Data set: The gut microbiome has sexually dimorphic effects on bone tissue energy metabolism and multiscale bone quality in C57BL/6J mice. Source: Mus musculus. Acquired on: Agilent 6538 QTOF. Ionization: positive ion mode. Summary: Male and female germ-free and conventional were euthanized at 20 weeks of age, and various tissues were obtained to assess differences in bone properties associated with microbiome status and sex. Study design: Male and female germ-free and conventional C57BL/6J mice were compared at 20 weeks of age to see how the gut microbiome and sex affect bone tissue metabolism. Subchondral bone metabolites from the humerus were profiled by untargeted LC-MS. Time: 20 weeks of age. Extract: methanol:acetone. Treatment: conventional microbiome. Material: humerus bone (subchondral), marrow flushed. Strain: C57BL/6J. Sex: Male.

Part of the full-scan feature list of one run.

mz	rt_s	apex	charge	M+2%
111.940	957	1.6e3	-	-
288.918	957	9.7e2	-	-
369.345	957	6.7e2	-	-
142.970	958	2.3e3	-	-
285.276	959	1.9e3	-	-
205.905	959	1.8e3	-	-
305.154	959	1.7e3	-	-
158.972	959	1.7e3	-	-
126.997	959	1.4e3	-	-
250.174	959	9.8e2	-	-
116.992	959	9.5e2	-	-
120.968	961	2.3e3	-	-
138.097	962	6.5e3	-	-
137.102	962	2.3e3	-	-
164.925	962	1.4e3	-	-
184.883	962	1.1e3	-	-
124.036	962	9.0e2	-	-
126.961	963	1.3e3	-	-
164.992	963	1.1e3	-	-
239.234	963	9.6e2	-	-
114.951	965	2.0e3	-	-
218.915	965	1.1e3	-	-
166.128	966	8.3e2	-	-
130.155	967	1.9e3	-	-
160.176	967	1.3e3	-	-
142.974	969	2.9e3	-	-
113.939	972	1.3e3	-	-
110.974	973	1.8e3	-	-
102.937	973	1.6e3	-	-
250.174	973	9.2e2	-	-
353.263	974	2.4e3	-	-
285.271	974	1.9e3	-	-
201.883	974	1.0e3	-	-
243.936	974	1.0e3	-	-
104.104	976	1.6e3	-	-
110.056	976	1.3e3	-	-
114.088	976	1.3e3	-	-
148.906	976	9.7e2	-	-
305.239	976	7.4e2	-	-
132.075	977	2.5e3	-	-
141.957	977	2.4e3	-	-
220.927	977	1.4e3	-	-
161.977	978	1.5e3	-	-
245.095	978	1.2e3	-	-
123.007	978	1.1e3	-	-
267.113	978	1.1e3	-	-
212.140	978	1.0e3	-	-
297.164	978	9.6e2	-	-
126.124	980	2.4e3	-	-
126.062	980	1.8e3	-	-
100.074	980	1.2e3	-	-
184.883	980	1.2e3	-	-
214.136	981	1.4e3	-	-
161.981	981	9.9e2	-	-
217.097	982	3.7e3	-	-
110.974	984	1.2e3	-	-
137.041	984	1.2e3	-	-
230.884	985	1.6e3	-	-
195.909	985	1.5e3	-	-
226.901	985	1.4e3	-	-
305.148	985	1.2e3	-	-
138.097	987	5.2e3	-	-
134.093	987	1.6e3	-	-
218.915	987	1.3e3	-	-
114.951	988	1.7e3	-	-
114.966	988	1.3e3	-	-
126.961	989	1.2e3	-	-
262.918	989	8.2e2	-	-
126.957	991	1.5e3	-	-
158.959	992	1.7e3	-	-
143.991	992	1.5e3	-	-
143.995	993	1.7e3	-	-
148.110	993	1.1e3	-	-
118.907	996	1.7e3	-	-
158.963	997	1.1e3	-	-
178.024	997	1.0e3	-	-
162.916	997	9.1e2	-	-
143.149	999	1.1e3	-	-
130.982	999	1.0e3	-	-
245.095	1000	1.4e3	-	-
152.115	1000	1.3e3	-	-
126.997	1000	1.2e3	-	-
231.249	1000	1.1e3	-	-
141.953	1002	3.2e3	-	-
164.925	1002	1.8e3	-	-
285.276	1003	2.7e3	-	-
106.062	1003	1.5e3	-	-
116.069	1003	9.6e2	-	-
138.097	1004	4.4e3	-	-
198.909	1004	2.4e3	-	-
138.961	1004	1.3e3	-	-
140.915	1004	1.0e3	-	-
112.072	1004	8.6e2	-	-
200.901	1004	7.6e2	-	-
168.951	1006	1.6e3	-	-
126.062	1006	1.5e3	-	-
289.119	1006	1.2e3	-	-
116.992	1008	1.8e3	-	-
108.077	1008	1.8e3	-	-
109.073	1008	1.5e3	-	-
